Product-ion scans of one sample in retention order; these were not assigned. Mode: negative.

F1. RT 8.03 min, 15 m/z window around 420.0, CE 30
57.033 = 60, 59.012 = 33, 73.028 = 16, 81.033 = 25, 83.049 = 85, 87.007 = 58, 92.927 = 16, 95.048 = 15, 97.065 = 45, 99.044 = 19, 102.955 = 46, 104.953 = 17, 111.081 = 17, 112.984 = 100, 113.060 = 36, 139.076 = 13, 143.070 = 15, 177.902 = 23, 194.981 = 19, 283.264 = 17, 389.254 = 15, 419.305 = 20

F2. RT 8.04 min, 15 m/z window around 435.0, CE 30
57.033 = 47, 59.012 = 17, 61.987 = 13, 73.028 = 11, 81.033 = 11, 87.007 = 41, 91.763 = 12, 92.927 = 18, 94.924 = 18, 97.064 = 36, 99.044 = 10, 102.955 = 73, 104.953 = 14, 108.021 = 9, 111.080 = 9, 112.984 = 100, 113.060 = 9, 125.564 = 9, 143.071 = 12, 180.974 = 9, 255.232 = 9, 408.650 = 10

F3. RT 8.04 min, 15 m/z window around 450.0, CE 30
57.033 = 18, 59.012 = 13, 61.987 = 9, 71.012 = 6, 73.028 = 6, 83.049 = 5, 87.007 = 19, 95.049 = 7, 97.065 = 13, 99.044 = 5, 102.956 = 19, 104.953 = 12, 112.984 = 100, 113.060 = 8, 115.920 = 4, 121.064 = 4, 174.955 = 6, 176.971 = 5, 180.973 = 5, 248.960 = 6, 311.166 = 6, 316.949 = 5

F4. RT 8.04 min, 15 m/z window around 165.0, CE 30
68.994 = 100, 102.987 = 1, 130.982 = 1

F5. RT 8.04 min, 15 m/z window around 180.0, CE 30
57.033 = 12, 59.012 = 9, 76.969 = 32, 87.007 = 25, 94.979 = 26, 97.065 = 22, 105.033 = 7, 108.995 = 65, 110.991 = 7, 111.080 = 12, 112.984 = 100, 118.965 = 16, 125.096 = 10, 133.028 = 8, 135.044 = 7, 138.951 = 9, 146.960 = 32, 153.018 = 12, 154.946 = 41, 168.962 = 78, 169.962 = 8, 177.018 = 32

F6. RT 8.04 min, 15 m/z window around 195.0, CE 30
57.033 = 13, 59.012 = 8, 61.987 = 17, 73.028 = 7, 76.969 = 6, 87.007 = 14, 108.995 = 19, 111.080 = 6, 115.919 = 28, 123.011 = 17, 125.096 = 7, 129.055 = 20, 135.080 = 7, 152.967 = 8, 154.946 = 29, 155.107 = 19, 168.962 = 100, 169.962 = 11, 182.978 = 24, 186.973 = 15, 191.107 = 9, 195.139 = 9

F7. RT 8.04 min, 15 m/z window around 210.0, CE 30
57.033 = 11, 59.013 = 10, 73.028 = 5, 87.007 = 6, 93.033 = 6, 97.064 = 6, 125.096 = 6, 144.008 = 30, 168.962 = 67, 169.961 = 7, 170.959 = 5, 178.910 = 7, 182.978 = 100, 183.977 = 11, 184.973 = 12, 186.972 = 5, 196.993 = 13, 197.991 = 42, 200.989 = 10, 204.029 = 7, 207.011 = 9, 207.139 = 7

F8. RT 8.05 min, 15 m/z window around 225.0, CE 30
57.033 = 9, 59.012 = 9, 73.028 = 5, 83.049 = 5, 87.007 = 7, 92.927 = 11, 94.924 = 8, 97.065 = 9, 102.956 = 12, 102.987 = 4, 104.953 = 5, 112.984 = 5, 130.982 = 5, 152.967 = 19, 158.977 = 4, 164.967 = 6, 166.983 = 20, 177.902 = 5, 196.993 = 100, 197.994 = 11, 198.992 = 6, 225.113 = 4

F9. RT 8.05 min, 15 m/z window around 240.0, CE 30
57.033 = 40, 59.012 = 42, 68.994 = 12, 73.028 = 15, 79.956 = 11, 83.049 = 11, 85.028 = 15, 87.007 = 100, 97.065 = 24, 99.044 = 16, 102.956 = 77, 104.952 = 32, 112.984 = 45, 135.080 = 18, 146.960 = 19, 153.091 = 11, 171.102 = 15, 174.955 = 14, 195.139 = 13, 197.154 = 10, 233.155 = 15, 239.067 = 23

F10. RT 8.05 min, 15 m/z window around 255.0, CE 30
57.033 = 3, 59.012 = 2, 61.987 = 1, 73.028 = 1, 83.048 = 1, 87.008 = 4, 92.926 = 2, 97.064 = 2, 112.984 = 15, 143.071 = 1, 154.946 = 1, 168.962 = 1, 250.063 = 1, 250.144 = 1, 255.196 = 5, 255.233 = 100

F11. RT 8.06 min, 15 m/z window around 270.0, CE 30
57.033 = 37, 59.012 = 36, 61.987 = 13, 73.028 = 15, 87.007 = 35, 92.926 = 30, 94.924 = 16, 95.049 = 11, 96.959 = 100, 97.064 = 25, 112.985 = 13, 113.059 = 11, 121.028 = 32, 127.111 = 45, 134.036 = 80, 137.096 = 10, 147.008 = 13, 168.962 = 14, 233.154 = 10, 265.147 = 57, 269.212 = 28, 269.248 = 40

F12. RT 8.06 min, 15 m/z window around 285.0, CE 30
57.033 = 2, 59.012 = 2, 83.049 = 1, 84.989 = 1, 87.007 = 3, 92.926 = 4, 94.924 = 2, 96.959 = 2, 97.064 = 1, 102.955 = 3, 112.984 = 3, 212.047 = 2, 281.248 = 6, 282.252 = 1, 283.264 = 100, 284.267 = 19, 285.040 = 1, 285.271 = 3

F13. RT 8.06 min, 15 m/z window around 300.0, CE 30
57.033 = 25, 59.012 = 15, 73.028 = 9, 87.007 = 31, 92.927 = 23, 94.924 = 16, 96.959 = 22, 97.064 = 11, 99.005 = 9, 99.044 = 10, 102.955 = 100, 104.953 = 11, 108.020 = 31, 112.984 = 69, 183.011 = 44, 277.087 = 18, 293.180 = 12, 297.152 = 76, 297.244 = 49, 297.280 = 17, 298.156 = 10, 299.150 = 11

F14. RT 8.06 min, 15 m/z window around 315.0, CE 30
57.033 = 15, 59.012 = 7, 71.012 = 3, 73.028 = 4, 79.956 = 3, 87.007 = 12, 95.049 = 4, 96.959 = 5, 97.064 = 8, 99.044 = 11, 104.952 = 7, 112.984 = 80, 113.060 = 3, 170.003 = 4, 183.011 = 60, 184.017 = 7, 199.169 = 4, 311.168 = 100, 311.260 = 4, 311.296 = 17, 312.172 = 19, 313.165 = 8

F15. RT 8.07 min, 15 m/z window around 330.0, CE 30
57.033 = 13, 59.012 = 9, 61.987 = 5, 68.994 = 37, 87.007 = 15, 95.049 = 5, 97.064 = 9, 99.044 = 4, 113.059 = 5, 115.919 = 5, 166.993 = 25, 183.011 = 67, 184.016 = 8, 197.028 = 4, 255.233 = 8, 311.277 = 5, 325.184 = 100, 325.312 = 8, 326.187 = 19, 327.183 = 6, 327.309 = 46, 328.311 = 15

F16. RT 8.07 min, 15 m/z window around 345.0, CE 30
57.033 = 35, 59.012 = 13, 73.028 = 11, 87.007 = 34, 91.761 = 8, 92.927 = 15, 94.924 = 9, 97.065 = 17, 99.044 = 10, 102.955 = 20, 112.984 = 15, 113.059 = 12, 183.011 = 83, 184.016 = 12, 283.264 = 42, 284.266 = 10, 339.200 = 100, 339.290 = 24, 339.328 = 65, 340.200 = 25, 340.331 = 15, 341.202 = 8

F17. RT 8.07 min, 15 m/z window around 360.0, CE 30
57.033 = 75, 59.012 = 54, 73.028 = 48, 85.028 = 20, 87.008 = 93, 91.754 = 21, 92.927 = 63, 94.924 = 38, 96.959 = 21, 97.064 = 75, 99.044 = 29, 102.955 = 99, 104.952 = 30, 112.984 = 100, 113.060 = 44, 146.960 = 21, 158.977 = 21, 183.013 = 24, 194.982 = 30, 277.841 = 19, 297.155 = 53, 353.342 = 36

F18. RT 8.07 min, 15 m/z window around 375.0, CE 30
57.033 = 52, 59.012 = 24, 71.013 = 15, 73.028 = 20, 83.049 = 16, 87.007 = 61, 87.044 = 12, 91.761 = 22, 97.065 = 25, 99.044 = 11, 102.955 = 100, 104.952 = 28, 112.984 = 92, 113.059 = 14, 143.070 = 12, 146.960 = 16, 174.955 = 21, 183.012 = 13, 210.071 = 20, 311.169 = 54, 312.172 = 15, 373.185 = 15

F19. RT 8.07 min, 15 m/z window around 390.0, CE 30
57.033 = 31, 59.012 = 22, 61.987 = 8, 73.028 = 18, 83.049 = 21, 87.007 = 32, 92.926 = 9, 95.049 = 14, 97.064 = 28, 99.044 = 14, 102.956 = 10, 108.020 = 9, 112.984 = 100, 113.060 = 13, 115.919 = 7, 125.059 = 8, 143.070 = 12, 183.011 = 12, 248.960 = 7, 255.232 = 13, 325.184 = 37, 326.187 = 9

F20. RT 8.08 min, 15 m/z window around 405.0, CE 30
57.033 = 89, 59.012 = 47, 61.987 = 25, 69.033 = 37, 73.028 = 22, 83.049 = 37, 87.007 = 100, 92.927 = 33, 94.923 = 20, 95.049 = 22, 97.064 = 53, 97.362 = 19, 99.044 = 26, 102.955 = 41, 104.953 = 24, 112.984 = 77, 115.919 = 19, 284.268 = 17, 309.546 = 18, 339.200 = 43, 377.051 = 18, 403.265 = 18

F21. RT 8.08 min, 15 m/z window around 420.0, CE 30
57.033 = 55, 59.013 = 28, 73.028 = 21, 81.033 = 35, 83.049 = 92, 85.028 = 14, 87.007 = 59, 92.927 = 23, 94.924 = 14, 95.049 = 20, 97.065 = 36, 99.044 = 19, 102.955 = 44, 104.952 = 20, 112.984 = 100, 113.059 = 21, 143.071 = 16, 177.901 = 15, 283.265 = 32, 387.275 = 17, 389.251 = 15, 419.301 = 16

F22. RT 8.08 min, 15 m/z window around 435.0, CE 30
57.033 = 41, 59.012 = 17, 61.987 = 9, 71.012 = 8, 72.741 = 7, 73.028 = 9, 83.049 = 18, 87.007 = 31, 92.927 = 17, 94.924 = 13, 95.049 = 16, 97.064 = 27, 99.005 = 9, 99.044 = 14, 99.924 = 7, 102.955 = 59, 104.953 = 10, 109.807 = 6, 112.984 = 100, 113.059 = 15, 207.591 = 7, 288.949 = 7

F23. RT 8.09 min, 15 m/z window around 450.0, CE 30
57.033 = 19, 59.012 = 14, 61.987 = 6, 73.028 = 11, 83.049 = 7, 87.007 = 25, 92.926 = 6, 95.049 = 5, 97.064 = 13, 99.044 = 9, 102.955 = 25, 104.953 = 11, 112.984 = 100, 113.060 = 11, 115.919 = 4, 128.437 = 5, 143.070 = 5, 194.983 = 5, 236.005 = 5, 248.960 = 6, 286.510 = 5, 331.265 = 4

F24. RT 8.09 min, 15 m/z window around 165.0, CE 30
68.994 = 100, 69.998 = 1, 102.987 = 1, 130.982 = 1, 153.091 = 1

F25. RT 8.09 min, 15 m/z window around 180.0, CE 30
57.033 = 19, 59.012 = 10, 73.028 = 11, 76.969 = 36, 87.007 = 24, 94.979 = 38, 97.064 = 20, 105.033 = 8, 108.995 = 74, 111.080 = 14, 112.984 = 100, 115.039 = 9, 118.965 = 27, 125.096 = 14, 133.028 = 9, 135.044 = 8, 138.951 = 11, 146.960 = 44, 153.018 = 14, 154.946 = 60, 168.962 = 89, 177.018 = 47

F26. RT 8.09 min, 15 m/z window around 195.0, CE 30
57.033 = 10, 59.012 = 8, 61.987 = 11, 87.007 = 12, 108.995 = 15, 111.080 = 6, 115.919 = 23, 123.011 = 21, 125.096 = 7, 129.055 = 13, 130.943 = 7, 152.967 = 10, 153.091 = 6, 154.946 = 23, 155.107 = 15, 166.983 = 6, 168.962 = 100, 169.961 = 10, 182.978 = 20, 186.973 = 6, 191.107 = 7, 193.087 = 7

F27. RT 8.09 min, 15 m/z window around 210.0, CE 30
57.033 = 10, 59.012 = 6, 73.028 = 5, 87.007 = 5, 93.033 = 7, 97.064 = 6, 144.008 = 27, 151.003 = 6, 168.962 = 66, 169.961 = 6, 170.959 = 6, 171.101 = 6, 178.910 = 4, 182.978 = 100, 183.978 = 11, 184.973 = 7, 196.993 = 12, 197.991 = 34, 200.988 = 9, 204.030 = 11, 207.012 = 8, 207.138 = 8

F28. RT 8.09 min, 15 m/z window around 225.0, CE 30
57.033 = 9, 59.012 = 6, 73.028 = 5, 83.049 = 5, 87.007 = 8, 92.926 = 16, 94.924 = 8, 97.065 = 8, 102.956 = 13, 104.953 = 4, 130.982 = 8, 152.967 = 21, 158.978 = 4, 164.967 = 4, 166.983 = 22, 167.143 = 4, 180.966 = 4, 194.981 = 6, 196.993 = 100, 197.994 = 12, 198.990 = 8, 211.134 = 4

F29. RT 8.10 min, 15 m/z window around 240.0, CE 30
57.033 = 35, 59.012 = 31, 68.994 = 13, 73.028 = 20, 79.956 = 14, 83.049 = 9, 87.007 = 100, 97.065 = 24, 99.044 = 15, 102.955 = 93, 104.953 = 30, 108.020 = 12, 111.080 = 12, 112.984 = 44, 146.960 = 14, 171.102 = 18, 174.956 = 14, 185.081 = 9, 197.154 = 11, 225.150 = 11, 233.154 = 15, 239.067 = 16

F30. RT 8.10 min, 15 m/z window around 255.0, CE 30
57.033 = 4, 59.012 = 2, 61.987 = 1, 73.028 = 2, 87.007 = 3, 97.064 = 2, 112.984 = 11, 250.144 = 1, 253.217 = 1, 255.197 = 5, 255.232 = 100

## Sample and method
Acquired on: Thermo Q Exactive Orbitrap
Run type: standard
Method: negative ion mode, C18 reversed phase
Material: small molecule standard mixes
Run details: pulldowngroup: standards; chromatography: Reversed phase; Thermo Hypersil GOLD aQ C18 (100 x 2.1mm,1.9um); sample source: standards (STD)
Data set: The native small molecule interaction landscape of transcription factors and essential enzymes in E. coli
